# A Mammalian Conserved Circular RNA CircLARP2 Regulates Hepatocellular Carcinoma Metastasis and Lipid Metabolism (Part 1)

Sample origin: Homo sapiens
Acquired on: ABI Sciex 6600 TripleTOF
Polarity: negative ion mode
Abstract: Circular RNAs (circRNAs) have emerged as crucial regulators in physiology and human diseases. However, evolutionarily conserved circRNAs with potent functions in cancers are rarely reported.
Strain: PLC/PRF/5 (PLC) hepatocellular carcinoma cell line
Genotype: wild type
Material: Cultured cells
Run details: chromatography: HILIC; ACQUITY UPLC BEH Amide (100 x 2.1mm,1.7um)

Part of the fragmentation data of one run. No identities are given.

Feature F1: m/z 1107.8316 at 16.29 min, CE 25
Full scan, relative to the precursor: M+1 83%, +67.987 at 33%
  (1075.3829 16)
  (749.1103 17)
  (697.0861 15)
  (668.6185 16)
  (324.7063 16)
  (323.9678 16)
  (112.9851 100)

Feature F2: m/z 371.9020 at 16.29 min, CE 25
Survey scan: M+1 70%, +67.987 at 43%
  (288.6877 44)
  (235.9267 100)
  (216.2109 65)
  (205.0939 45)
  (126.0584 38)
  (107.0903 36)

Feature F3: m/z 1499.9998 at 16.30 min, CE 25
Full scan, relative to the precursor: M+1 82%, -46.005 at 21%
  (1190.8630 7)
  (1133.9683 7)
  (905.5521 8)
  (745.4836 8)
  (697.4887 15)
  (674.6137 7)
  (519.0159 7)
  (435.2495 9)
  (417.2436 29)
  (415.2266 14)
  (311.8008 7)
  (292.1528 6)
  (281.2495 100)
  (279.2339 61)
  (216.0362 10)
  (189.0044 7)
  (152.9958 60)
  (91.1086 6)
  (90.8916 6)
  (78.9580 33)

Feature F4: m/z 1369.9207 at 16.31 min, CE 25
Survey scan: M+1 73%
  (1369.9204 100)
  (803.4344 39)
  (773.3645 32)
  (700.1323 29)
  (414.0598 24)
  (349.8219 21)
  (281.2507 35)
  (255.2338 49)
  (253.2184 89)
  (227.2015 37)
  (152.9953 49)

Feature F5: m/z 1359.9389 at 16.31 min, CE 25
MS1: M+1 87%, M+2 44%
  (891.9727 19)
  (872.7256 17)
  (485.0661 17)
  (389.2130 29)
  (281.2492 26)
  (267.2347 25)
  (255.2332 29)
  (253.2176 100)
  (227.2011 26)
  (152.9957 75)
  (124.0127 14)
  (83.9739 16)
  (78.9581 37)

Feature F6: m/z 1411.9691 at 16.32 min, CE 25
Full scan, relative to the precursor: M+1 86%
  (1411.9716 25)
  (697.4854 18)
  (693.1984 2)
  (685.4825 10)
  (683.4670 14)
  (671.4664 12)
  (669.4525 10)
  (657.4536 13)
  (468.8320 2)
  (435.2502 3)
  (433.2368 14)
  (421.2371 8)
  (417.2426 12)
  (415.2266 35)
  (407.2222 12)
  (403.2275 19)
  (389.2110 29)
  (305.2525 2)
  (281.2494 65)
  (281.2133 3)
  (279.2338 95)
  (267.2337 78)
  (255.2336 3)
  (253.2178 97)
  (241.2176 3)
  (152.9954 100)
  (96.9690 8)
  (78.9581 62)

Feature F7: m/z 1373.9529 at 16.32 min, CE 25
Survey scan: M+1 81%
  (1373.9531 21)
  (807.4569 2)
  (781.4469 3)
  (699.4946 2)
  (673.4844 7)
  (671.4675 21)
  (645.4527 23)
  (643.4361 6)
  (617.4188 3)
  (435.2513 5)
  (417.2429 14)
  (409.2352 4)
  (407.2210 13)
  (391.2272 11)
  (389.2112 34)
  (381.2068 5)
  (363.1960 12)
  (301.9037 2)
  (281.2495 67)
  (255.2339 32)
  (254.2213 3)
  (253.2180 100)
  (227.2018 33)
  (152.9954 66)
  (96.9687 6)
  (78.9582 41)

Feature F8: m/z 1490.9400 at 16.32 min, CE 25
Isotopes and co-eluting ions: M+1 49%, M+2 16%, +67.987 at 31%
  (1422.9521 69)
  (1303.2849 10)
  (830.4499 22)
  (829.4431 23)
  (628.1129 11)
  (417.2397 11)
  (389.2122 33)
  (360.0482 8)
  (282.2535 17)
  (281.2489 66)
  (266.0016 9)
  (254.2215 22)
  (253.2177 100)
  (185.2134 8)
  (152.9955 33)
  (116.0075 9)
  (89.8658 8)
  (78.9581 15)

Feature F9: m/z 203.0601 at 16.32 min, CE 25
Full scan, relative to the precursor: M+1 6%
  (203.0602 29)
  (201.0440 2)
  (171.1106 3)
  (161.0128 100)
  (160.8924 11)
  (158.9970 4)
  (156.9991 4)
  (146.0727 3)
  (118.9656 9)
  (115.9197 5)
  (114.9379 14)
  (99.9251 3)

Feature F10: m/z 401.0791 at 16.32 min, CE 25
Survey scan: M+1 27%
  (357.0895 74)
  (331.1114 100)
  (313.0987 44)
  (281.0864 15)
  (241.9288 16)
  (217.8267 17)
  (176.9651 14)
  (112.9850 43)

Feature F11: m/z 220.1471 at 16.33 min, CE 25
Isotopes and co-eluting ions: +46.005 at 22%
  (220.1472 100)
  (177.0348 6)
  (150.0918 5)
  (143.8997 5)

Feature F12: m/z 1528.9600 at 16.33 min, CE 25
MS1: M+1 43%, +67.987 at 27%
  (1440.6503 83)
  (1339.3442 72)
  (816.8865 79)
  (527.0253 73)
  (491.5860 71)
  (378.3772 66)
  (322.8618 68)
  (216.1767 100)
  (148.1550 62)
  (84.9688 64)
  (79.6313 70)

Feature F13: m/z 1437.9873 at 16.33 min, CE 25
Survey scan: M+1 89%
  (1437.9713 17)
  (723.4893 3)
  (697.4842 13)
  (695.4705 9)
  (685.4837 10)
  (683.4637 13)
  (657.4482 3)
  (441.2422 4)
  (435.2551 3)
  (433.2363 14)
  (421.2366 5)
  (417.2427 14)
  (415.2271 35)
  (403.2260 17)
  (389.2127 11)
  (305.2483 14)
  (295.2658 4)
  (281.2497 61)
  (280.2373 3)
  (279.2336 100)
  (277.2199 5)
  (267.2338 56)
  (253.2182 42)
  (152.9955 78)
  (134.9854 3)
  (96.9691 8)
  (80.9535 2)
  (78.9581 45)

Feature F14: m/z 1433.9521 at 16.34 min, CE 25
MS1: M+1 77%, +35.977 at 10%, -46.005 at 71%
  (1433.9465 74)
  (909.5250 23)
  (487.4350 20)
  (347.7236 21)
  (281.2504 57)
  (279.2348 100)
  (277.0137 19)
  (267.2335 74)
  (253.2184 81)
  (179.7834 19)
  (152.9955 69)
  (87.9854 21)

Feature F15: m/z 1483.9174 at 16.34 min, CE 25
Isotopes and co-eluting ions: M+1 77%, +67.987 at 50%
  (1265.3479 22)
  (1140.0084 20)
  (891.4180 85)
  (550.3230 19)
  (436.9927 100)
  (418.9897 31)
  (344.9483 47)
  (326.9373 34)
  (288.9208 24)
  (281.2500 31)
  (253.2168 29)

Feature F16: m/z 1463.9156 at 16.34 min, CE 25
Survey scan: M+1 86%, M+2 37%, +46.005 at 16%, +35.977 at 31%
  (1395.9252 98)
  (415.2293 32)
  (389.2095 31)
  (281.2506 100)
  (279.2351 72)
  (258.0114 21)
  (255.2347 41)
  (253.2172 99)
  (152.9956 77)
  (95.8592 22)
  (78.9583 47)

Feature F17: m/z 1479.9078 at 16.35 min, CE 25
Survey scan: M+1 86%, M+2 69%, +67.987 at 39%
  (1421.9351 45)
  (1308.8423 37)
  (668.8724 30)
  (506.6787 32)
  (389.2121 39)
  (281.2498 100)
  (253.2183 92)
  (233.1456 30)
  (212.1167 31)
  (152.9960 36)

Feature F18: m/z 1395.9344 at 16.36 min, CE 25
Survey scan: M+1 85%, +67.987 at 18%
  (1395.9366 73)
  (1085.0776 5)
  (831.4548 9)
  (829.4429 22)
  (803.4363 23)
  (801.4135 8)
  (417.2398 11)
  (391.2274 7)
  (389.2098 29)
  (363.1952 5)
  (281.2496 62)
  (255.2335 39)
  (254.9473 6)
  (253.2181 100)
  (227.2023 22)
  (216.2274 5)
  (152.9955 34)
  (115.9107 3)
  (108.1111 4)
  (78.9581 9)

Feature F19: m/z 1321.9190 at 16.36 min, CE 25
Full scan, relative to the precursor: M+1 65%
  (471.0630 21)
  (409.2377 28)
  (391.2265 30)
  (255.2335 100)
  (227.2018 54)
  (200.7945 21)
  (182.2144 19)
  (152.9953 45)
  (78.9580 26)

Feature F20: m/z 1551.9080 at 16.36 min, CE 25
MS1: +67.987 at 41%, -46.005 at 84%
  (1005.4417 69)
  (817.0358 59)
  (815.2855 56)
  (412.9324 89)
  (386.8206 58)
  (347.2491 62)
  (344.9467 100)
  (318.2108 50)
  (301.9508 91)
  (298.2258 58)
  (127.7727 46)
  (81.2404 47)
  (75.1603 47)

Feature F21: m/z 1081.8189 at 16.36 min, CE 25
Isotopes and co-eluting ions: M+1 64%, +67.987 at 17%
  (301.9541 20)
  (199.8552 22)
  (113.8565 20)
  (112.9846 100)
  (107.0345 18)
  (101.8544 18)
  (91.8840 21)

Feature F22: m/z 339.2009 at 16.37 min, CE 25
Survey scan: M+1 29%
  (339.2008 100)
  (297.0737 5)
  (290.0057 5)
  (196.0562 4)
  (79.0734 5)

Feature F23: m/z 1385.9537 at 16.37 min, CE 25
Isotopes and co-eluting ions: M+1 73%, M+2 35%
  (1385.9382 10)
  (1264.1353 7)
  (1113.1044 7)
  (685.4829 9)
  (671.4644 7)
  (657.4512 7)
  (419.9734 6)
  (408.4557 6)
  (407.2239 16)
  (403.2290 14)
  (389.2108 39)
  (281.2490 44)
  (279.2328 12)
  (267.2341 38)
  (253.2181 100)
  (152.9954 58)
  (85.0527 5)
  (78.9582 37)

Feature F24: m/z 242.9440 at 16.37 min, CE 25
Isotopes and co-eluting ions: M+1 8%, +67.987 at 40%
  (174.9559 100)
  (146.9608 25)

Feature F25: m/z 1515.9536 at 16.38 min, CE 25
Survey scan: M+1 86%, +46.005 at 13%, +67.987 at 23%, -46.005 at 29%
  (1447.9692 81)
  (1392.2607 31)
  (1040.7494 34)
  (829.4440 35)
  (790.5133 29)
  (577.4572 26)
  (281.2500 100)
  (279.2346 57)
  (253.2186 50)
  (238.5054 29)
  (215.9427 47)
  (152.9953 37)
  (112.8795 25)
  (95.3439 25)
  (76.6335 23)
  (75.8652 21)
  (75.6854 22)

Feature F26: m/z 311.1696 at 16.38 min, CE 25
  (311.1691 100)
  (267.0300 8)
  (241.0510 8)
  (223.0403 10)
  (174.9558 67)
  (146.9605 8)
  (84.9304 3)

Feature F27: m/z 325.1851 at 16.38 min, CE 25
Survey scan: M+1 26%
  (325.1846 100)
  (303.2997 3)
  (248.7790 3)
  (197.2106 3)
  (194.0272 3)
  (175.9554 3)

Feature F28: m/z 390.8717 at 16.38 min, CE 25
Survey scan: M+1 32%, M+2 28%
  (366.6958 30)
  (202.9297 100)
  (151.5491 30)
  (139.8195 29)
  (94.3459 29)
  (84.6877 27)
  (78.8246 27)
  (77.8542 28)

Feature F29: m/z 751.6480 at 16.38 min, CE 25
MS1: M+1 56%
  (432.6989 88)
  (379.1390 100)
  (173.2645 80)
  (143.5145 82)

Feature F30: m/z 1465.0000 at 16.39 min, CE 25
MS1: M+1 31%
  (1464.9905 27)
  (1396.9503 30)
  (587.5720 17)
  (417.2441 17)
  (415.2241 31)
  (403.2231 17)
  (382.0235 14)
  (305.2484 26)
  (282.2522 24)
  (281.2497 60)
  (279.2328 95)
  (267.2346 35)
  (254.2207 16)
  (253.2194 71)
  (152.9954 100)
  (78.9581 48)

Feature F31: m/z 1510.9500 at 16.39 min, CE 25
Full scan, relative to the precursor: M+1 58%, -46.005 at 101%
  (1123.3014 38)
  (699.1812 45)
  (578.0564 45)
  (467.3964 39)
  (436.9955 100)
  (378.8145 40)
  (353.6234 40)
  (344.9497 89)
  (308.8744 39)
  (281.2508 54)
  (135.2662 37)
  (104.8631 34)
  (103.1084 33)

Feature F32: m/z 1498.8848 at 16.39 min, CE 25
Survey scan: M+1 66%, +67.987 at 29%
  (962.3501 55)
  (301.9007 80)
  (281.2523 100)
  (279.2348 51)
  (219.0926 43)
  (78.9585 42)
  (75.9043 40)

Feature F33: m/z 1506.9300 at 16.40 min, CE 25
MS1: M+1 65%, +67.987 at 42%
  (1486.3458 47)
  (1351.2615 51)
  (1241.5559 46)
  (727.5784 46)
  (301.8990 100)
  (293.1416 45)
  (281.2496 70)
  (279.1985 42)
  (253.2181 50)
  (163.9329 44)
  (152.9958 42)
  (141.4281 43)
  (85.0384 34)
  (78.9581 47)

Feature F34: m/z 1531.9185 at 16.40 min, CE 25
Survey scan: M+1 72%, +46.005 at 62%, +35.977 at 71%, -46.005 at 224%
  (1394.0247 91)
  (1311.8467 87)
  (1006.6454 96)
  (506.9099 77)
  (253.2193 100)
  (222.8649 77)
  (217.3285 80)
  (214.0331 80)
  (141.5602 68)
  (87.0246 71)

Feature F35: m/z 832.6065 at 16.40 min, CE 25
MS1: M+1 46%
  (807.7195 33)
  (772.5977 56)
  (707.7516 39)
  (348.7439 31)
  (281.2493 100)
  (214.1427 80)
  (126.0783 27)
  (88.0974 30)

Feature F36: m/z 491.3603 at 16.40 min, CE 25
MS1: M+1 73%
  (485.5955 100)
  (203.2973 84)
  (173.3348 82)
  (151.7510 76)
  (136.7267 81)
  (111.9840 89)
  (99.4624 91)
  (91.2489 76)

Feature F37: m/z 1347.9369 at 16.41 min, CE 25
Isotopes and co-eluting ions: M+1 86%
  (952.3132 5)
  (673.4824 13)
  (671.6821 4)
  (645.4523 25)
  (617.4246 17)
  (420.0396 5)
  (417.2414 10)
  (409.2379 15)
  (407.2220 9)
  (391.2273 36)
  (389.2112 15)
  (381.2076 8)
  (363.1958 21)
  (353.1760 4)
  (281.3340 4)
  (281.2491 44)
  (255.2622 8)
  (255.2337 100)
  (253.2186 59)
  (227.2021 48)
  (201.0722 4)
  (199.1701 5)
  (169.1526 4)
  (152.9955 66)
  (146.8908 4)
  (126.1661 4)
  (96.9686 5)
  (78.9582 49)

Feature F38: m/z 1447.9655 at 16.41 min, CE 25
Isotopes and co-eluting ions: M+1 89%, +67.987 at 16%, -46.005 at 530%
  (1447.9620 58)
  (1183.7209 3)
  (857.4717 4)
  (855.4571 27)
  (829.4457 27)
  (827.4280 4)
  (624.8557 2)
  (565.1975 2)
  (417.2441 13)
  (415.2277 16)
  (389.2110 16)
  (310.9694 4)
  (281.2495 100)
  (279.2338 70)
  (255.2329 2)
  (254.9441 6)
  (253.2181 72)
  (214.9509 3)
  (152.9954 40)
  (78.9582 13)

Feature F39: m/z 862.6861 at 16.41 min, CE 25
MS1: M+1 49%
  (862.6830 100)
  (847.6614 90)
  (565.4196 29)
  (454.1805 28)
  (301.9015 41)
  (286.2605 25)
  (277.9905 27)
  (248.1066 63)
  (233.0815 66)
  (210.9193 28)
  (172.1563 28)
  (119.8735 26)
  (75.0451 24)

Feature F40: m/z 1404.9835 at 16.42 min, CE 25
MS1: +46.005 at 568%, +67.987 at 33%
  (282.2541 61)
  (281.2501 49)
  (255.2241 43)
  (254.2218 64)
  (253.2176 100)
  (239.7929 20)
  (217.1008 34)
  (152.9951 82)
  (96.8831 23)
  (78.9583 60)

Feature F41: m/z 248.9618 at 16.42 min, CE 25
  (243.2948 5)
  (112.9849 100)

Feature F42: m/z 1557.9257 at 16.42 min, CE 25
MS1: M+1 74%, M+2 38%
  (1268.6866 54)
  (660.3180 46)
  (390.4277 52)
  (308.2865 47)
  (281.2486 92)
  (253.2170 100)
  (249.2729 43)
  (195.1345 55)
  (136.4992 46)
  (131.0028 48)
  (108.0195 49)
  (93.8314 38)
  (91.3979 43)

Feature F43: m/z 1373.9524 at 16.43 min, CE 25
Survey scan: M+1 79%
  (1373.9558 22)
  (673.4832 10)
  (671.4691 18)
  (645.4521 19)
  (643.4373 10)
  (617.4205 3)
  (435.2541 4)
  (417.2430 13)
  (415.2277 2)
  (409.2379 8)
  (407.2214 12)
  (391.2273 21)
  (389.2111 33)
  (381.2056 3)
  (363.1960 8)
  (281.2495 56)
  (279.2328 7)
  (255.2337 53)
  (253.2180 100)
  (227.2020 23)
  (152.9955 62)
  (96.9688 5)
  (78.9582 39)

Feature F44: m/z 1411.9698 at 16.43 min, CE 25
  (1411.9564 25)
  (784.4287 12)
  (736.7466 13)
  (683.4763 12)
  (575.5447 12)
  (433.2330 15)
  (415.2280 25)
  (403.2278 17)
  (389.2124 32)
  (281.2504 61)
  (279.2339 85)
  (267.2339 57)
  (253.2181 85)
  (152.9953 100)
  (78.9579 60)

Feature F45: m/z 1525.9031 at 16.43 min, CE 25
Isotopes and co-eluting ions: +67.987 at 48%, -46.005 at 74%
  (740.7571 86)
  (630.0106 88)
  (359.1499 87)
  (281.2494 97)
  (114.0333 100)

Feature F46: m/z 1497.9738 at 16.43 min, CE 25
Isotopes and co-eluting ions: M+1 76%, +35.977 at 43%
  (897.0809 37)
  (691.0021 38)
  (651.5970 41)
  (637.2107 39)
  (495.4884 40)
  (301.9037 100)
  (281.2491 93)
  (279.2324 44)
  (254.0044 45)
  (253.2172 37)
  (152.9957 36)
  (147.8748 34)
  (76.9040 36)

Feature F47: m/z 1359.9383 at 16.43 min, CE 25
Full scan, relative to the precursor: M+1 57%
  (1262.6415 100)
  (918.4487 83)
  (503.3396 83)
  (389.0627 89)
  (366.9134 79)
  (183.9691 78)

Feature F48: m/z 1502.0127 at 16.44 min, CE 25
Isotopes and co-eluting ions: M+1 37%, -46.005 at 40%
  (1027.5050 44)
  (360.8629 48)
  (353.0264 47)
  (281.2498 88)
  (279.2334 70)
  (227.8139 39)
  (152.9956 100)
  (135.7354 40)
  (93.1771 42)
  (79.5240 42)
  (78.9584 37)
  (77.2110 45)
  (75.9114 39)

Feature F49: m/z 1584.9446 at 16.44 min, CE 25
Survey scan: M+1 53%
  (384.2198 60)
  (281.2508 100)
  (279.2360 70)
  (260.6176 58)
  (253.2189 64)
  (217.4840 74)
  (118.5536 57)
  (100.2981 71)
  (96.0296 54)
  (88.7330 56)

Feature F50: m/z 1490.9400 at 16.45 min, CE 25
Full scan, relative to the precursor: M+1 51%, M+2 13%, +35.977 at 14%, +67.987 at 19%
  (1422.9535 82)
  (830.4512 35)
  (558.1907 21)
  (441.4884 23)
  (401.0772 19)
  (354.1609 18)
  (322.3585 20)
  (311.8744 19)
  (301.8976 32)
  (282.2535 26)
  (281.2502 99)
  (280.2352 23)
  (279.2349 40)
  (254.2211 29)
  (253.2189 100)
  (250.9144 25)
  (220.0192 19)
  (174.8293 20)
  (152.9952 34)
  (140.1635 24)
  (113.1413 20)

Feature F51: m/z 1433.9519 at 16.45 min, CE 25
  (346.5989 100)
  (97.0756 95)
